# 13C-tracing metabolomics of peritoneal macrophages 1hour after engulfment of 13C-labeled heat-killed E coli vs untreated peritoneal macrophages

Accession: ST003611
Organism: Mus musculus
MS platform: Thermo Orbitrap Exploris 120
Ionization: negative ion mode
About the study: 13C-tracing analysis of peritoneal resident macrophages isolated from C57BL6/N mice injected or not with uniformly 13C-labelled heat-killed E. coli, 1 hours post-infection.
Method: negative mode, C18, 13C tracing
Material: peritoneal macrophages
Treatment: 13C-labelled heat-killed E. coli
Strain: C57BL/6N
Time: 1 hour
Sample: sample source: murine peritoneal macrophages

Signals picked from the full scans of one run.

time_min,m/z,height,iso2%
2.19,389.335,3.7e5,-
2.19,547.422,3.0e5,-
2.19,373.260,1.8e5,-
2.19,583.514,1.7e5,-
2.19,283.155,1.7e5,-
2.19,521.397,1.7e5,-
2.19,463.328,1.6e5,-
2.19,611.037,7.2e5,-
2.19,353.270,3.2e5,-
2.19,653.358,3.1e5,-
2.19,363.185,2.8e5,-
2.19,339.236,2.7e5,-
2.19,427.270,2.5e5,-
2.19,763.511,2.2e5,-
2.19,539.326,2.1e5,-
2.19,269.249,2.1e5,-
2.19,497.312,1.9e5,-
2.19,461.276,1.6e5,-
2.19,503.287,1.6e5,-
2.19,339.291,1.5e5,-
2.19,367.168,1.4e5,-
2.19,405.304,9.4e5,-
2.19,307.201,4.6e5,-
2.19,599.500,4.0e5,-
2.19,241.217,4.0e5,-
2.19,281.249,3.6e5,-
2.19,389.345,1.9e5,-
2.19,359.280,1.8e5,-
2.19,359.263,1.8e5,-
2.19,441.323,1.7e5,-
2.19,830.592,1.5e5,-
2.19,213.186,1.4e5,-
2.20,427.182,5.2e5,-
2.20,421.299,5.1e5,-
2.20,343.268,4.7e5,-
2.20,355.286,3.6e5,-
2.20,616.462,3.1e5,-
2.20,393.313,2.9e5,-
2.20,867.595,2.0e5,-
2.20,169.051,1.4e5,-
